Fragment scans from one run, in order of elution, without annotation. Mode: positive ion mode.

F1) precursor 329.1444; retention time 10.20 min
90.946=326 123.016=189 175.015=127 179.092=140 180.131=118 183.043=137 192.005=102 197.060=291 198.937=105 212.993=102
253.092=194 255.113=256 263.066=110 273.171=140 307.941=105 327.131=259 327.173=245 329.147=999

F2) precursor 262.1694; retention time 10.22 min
90.947=450 120.963=163 124.062=167 138.077=137 139.953=210 144.019=180 146.983=129 158.943=167 159.015=103 177.063=120
192.848=112 201.028=180 205.026=189 205.074=116 217.042=146 222.063=107 222.172=137 262.166=999

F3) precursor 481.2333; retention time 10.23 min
80.916=210 90.947=128 123.014=281 158.940=234 163.055=156 193.067=182 216.906=158 218.901=318 226.933=175 237.097=147
249.096=151 271.099=119 287.071=128 295.096=141 479.114=136 479.252=331 479.344=212 481.239=999

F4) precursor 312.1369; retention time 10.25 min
79.995=233 80.918=834 107.939=212 123.015=476 140.011=197 150.116=393 158.945=243 174.963=207 179.052=217 181.062=487
197.100=197 199.046=243 219.168=197 237.100=487 253.090=357 309.169=233 310.119=326 310.300=999

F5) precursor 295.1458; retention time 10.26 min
90.947=999 123.017=154 137.111=88 158.944=973 177.067=96 179.085=79 181.062=98 195.080=151 211.930=104 221.097=127
226.933=438 228.994=72 237.096=193 248.153=106 277.118=69 293.117=91 293.161=204 293.193=96

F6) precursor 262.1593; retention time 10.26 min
90.950=999 102.981=500 104.964=464 134.994=392 139.949=333 153.070=321 156.924=274 164.087=464 165.093=214 172.096=321
193.065=595 222.063=238 235.163=559

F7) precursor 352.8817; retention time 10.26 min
80.918=395 90.948=570 138.040=100 152.121=90 160.097=125 166.048=137 177.075=106 181.063=148 216.906=166 226.933=200
235.075=112 235.113=104 237.101=106 253.096=104 277.171=94 295.138=104 351.166=999 351.275=96

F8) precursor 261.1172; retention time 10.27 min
90.947=134 123.054=59 133.040=97 137.059=61 146.990=56 179.085=50 180.852=46 189.106=65 203.011=35 206.064=59
215.881=62 227.002=50 261.118=999

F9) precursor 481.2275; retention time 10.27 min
80.919=691 90.946=556 107.940=496 123.016=609 191.009=503 217.066=473 218.904=466 221.108=458 223.080=586 226.934=496
235.084=729 237.097=999 293.129=548 295.130=443 345.979=451 478.216=481 479.218=977 479.323=691

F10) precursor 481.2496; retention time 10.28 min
90.949=618 97.035=889 123.020=914 143.090=432 179.090=423 197.056=525 209.073=389 212.999=559 216.907=999 223.078=508
251.112=525 253.132=500 310.112=423 325.128=398 419.164=483 479.202=483 479.258=669 479.299=406

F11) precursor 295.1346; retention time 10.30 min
90.948=690 111.090=114 123.018=469 156.079=137 158.942=999 158.979=153 163.049=117 177.070=140 179.085=231 221.101=172
223.074=120 226.933=820 235.115=215 236.084=205 237.060=150 237.096=853 275.123=114 293.122=218

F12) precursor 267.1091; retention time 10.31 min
85.073=80 90.947=248 111.089=153 129.963=106 132.963=148 140.952=86 169.036=130 172.013=73 179.060=172 181.071=86
184.870=75 186.200=84 191.048=80 202.950=77 209.100=80 219.045=71 226.245=93 267.108=999

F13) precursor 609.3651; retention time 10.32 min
124.026=571 137.034=690 191.008=821 191.049=869 197.071=666 200.937=524 205.025=690 235.076=559 237.093=999 257.974=773
289.001=559 323.138=583 335.976=536 365.178=511 423.210=571 483.081=488 607.324=702 607.600=488

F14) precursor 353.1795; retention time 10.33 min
80.917=353 90.948=308 123.016=219 158.943=177 181.065=280 216.907=280 222.107=149 223.076=262 226.936=500 235.114=146
237.099=311 291.146=225 292.154=244 293.124=268 293.159=271 321.312=198 351.169=981 353.178=999

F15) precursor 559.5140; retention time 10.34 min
80.918=146 90.947=107 180.054=85 181.055=88 209.065=138 211.081=96 224.072=83 245.013=90 285.123=123 289.093=94
502.373=88 556.288=88 556.321=125 557.233=94 557.291=332 557.344=136 557.491=85 559.514=999

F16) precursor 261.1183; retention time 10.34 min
85.986=62 90.948=57 104.966=83 126.000=64 135.055=67 145.002=55 151.072=52 171.993=55 175.012=101 179.051=95
202.105=67 203.071=79 205.036=55 211.079=53 219.124=36 227.114=74 248.113=65 261.120=999

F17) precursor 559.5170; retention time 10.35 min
90.947=146 137.032=134 148.915=112 156.962=155 158.940=226 179.046=157 181.027=169 195.084=161 209.059=102 210.066=187
226.938=130 230.898=116 237.093=136 250.176=102 323.166=130 323.958=104 557.440=124 559.512=999

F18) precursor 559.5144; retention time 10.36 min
120.964=70 158.942=195 163.051=100 225.103=89 226.937=97 229.023=70 247.152=76 253.090=108 255.040=70 295.145=78
380.893=87 384.956=91 423.877=79 469.276=105 472.412=76 518.976=68 557.288=178 559.516=999

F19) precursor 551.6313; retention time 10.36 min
207.083=24 209.063=26 231.043=34 255.234=24 267.099=57 295.101=33 298.335=258 299.343=31 309.167=24 322.961=24
323.119=28 345.228=26 425.205=31 481.236=30 485.111=26 549.237=39 549.350=80 551.630=999

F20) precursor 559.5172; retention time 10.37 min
123.016=42 123.059=50 179.045=60 181.073=36 191.055=41 216.909=117 226.939=84 228.083=58 239.108=56 279.144=34
287.125=40 337.126=43 353.185=54 354.886=37 478.957=37 557.286=56 557.445=42 559.516=999

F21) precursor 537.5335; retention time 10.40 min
124.063=172 197.060=299 226.936=333 269.094=166 281.276=230 282.264=999 295.101=164 295.144=241 299.297=471 311.177=169
365.155=175 367.168=195 480.265=256 494.965=184 535.276=270 535.312=324 535.387=201 537.530=454

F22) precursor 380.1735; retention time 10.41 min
90.948=558 107.060=411 123.017=999 140.947=402 153.003=411 162.073=460 197.056=568 233.137=402 237.102=392 244.931=382
289.089=411 292.152=431 294.161=500 307.140=744 311.098=725 313.177=490 319.221=568 320.224=451

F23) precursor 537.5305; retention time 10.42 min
123.016=530 179.046=260 205.029=208 226.940=273 281.283=417 282.267=999 293.129=160 299.304=192 305.117=228 337.192=189
370.173=169 393.185=176 398.914=166 468.987=160 499.172=160 535.233=225 535.317=286 537.537=495

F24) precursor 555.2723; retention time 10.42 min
80.917=135 158.945=182 193.064=135 216.907=118 226.937=204 249.089=140 299.356=102 307.187=100 311.103=100 311.135=211
319.152=104 472.958=175 551.634=355 552.633=999 553.291=215 553.384=171 553.646=173 555.274=178

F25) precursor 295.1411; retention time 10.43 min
80.917=95 90.948=647 123.017=78 123.054=49 158.943=468 163.057=58 165.068=86 179.084=72 195.081=67 199.041=47
226.934=423 236.119=86 237.097=266 238.097=72 254.269=46 293.129=207 293.161=97 295.141=999

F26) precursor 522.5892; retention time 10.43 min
80.916=43 90.948=51 158.943=67 197.067=54 209.123=41 210.067=45 216.905=76 219.127=40 235.122=61 237.141=43
261.014=45 270.296=61 295.931=46 298.338=93 307.136=47 335.170=79 385.173=41 522.593=999

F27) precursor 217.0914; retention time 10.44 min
80.918=241 81.040=32 82.912=25 90.947=264 133.905=41 148.012=28 148.910=29 150.972=28 173.030=16 175.090=52
175.983=30 217.088=999

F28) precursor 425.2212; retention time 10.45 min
90.947=161 123.017=235 181.066=156 195.084=417 226.939=193 235.114=171 237.101=181 239.074=159 286.974=233 295.141=164
309.122=221 310.129=156 318.124=161 335.209=164 339.134=270 363.171=235 367.196=191 423.194=999

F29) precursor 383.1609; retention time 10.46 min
80.917=164 135.053=144 137.034=149 177.069=191 181.064=137 191.011=151 195.081=254 209.061=166 223.080=196 237.093=250
251.114=225 255.105=198 307.141=160 315.176=180 381.144=286 381.181=999 381.227=146 383.159=236

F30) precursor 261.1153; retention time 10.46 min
82.912=40 90.945=45 91.950=41 115.947=38 138.080=48 146.053=76 148.996=40 159.016=53 202.991=43 203.013=60
206.109=91 217.027=43 217.073=50 220.144=45 232.965=60 233.064=41 233.156=41 261.117=999

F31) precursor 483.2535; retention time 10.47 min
123.021=193 153.036=174 161.076=169 207.087=129 223.080=177 248.157=123 251.079=163 251.148=123 255.009=153 277.161=126
298.059=142 348.979=131 353.173=145 367.172=134 419.940=129 480.241=145 481.257=999 483.252=541

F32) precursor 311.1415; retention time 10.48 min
80.917=224 90.947=308 123.015=752 137.032=300 151.090=167 158.942=262 179.052=156 181.069=388 182.072=270 184.879=160
193.072=156 237.094=562 238.098=152 242.913=213 251.110=475 253.127=156 309.121=847 309.161=999

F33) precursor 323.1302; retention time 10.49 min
80.922=213 83.054=225 90.948=437 137.032=231 158.941=207 189.030=302 198.979=195 205.024=231 219.085=384 251.077=296
252.948=213 263.146=195 267.112=272 282.302=290 288.117=201 321.116=999 321.166=804 321.187=816

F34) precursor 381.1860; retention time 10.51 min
137.034=132 169.026=168 175.017=170 181.059=157 207.079=121 210.104=129 225.093=147 243.930=263 267.107=160 277.089=121
307.139=186 315.113=119 319.215=137 361.191=119 379.160=312 379.202=294 379.238=139 381.181=999

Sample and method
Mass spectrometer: maXis
Study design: Evaluation of a fecal sampling kit by LC-MS, comparing swab storage solutions of 95% versus 100% ethanol. Kit components (swabs, solutions) and solvents were run as blanks alongside human fecal swab samples.
Sample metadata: run type: blank
Title: 20200205 FecalKit LCMS Evaluation
Accession: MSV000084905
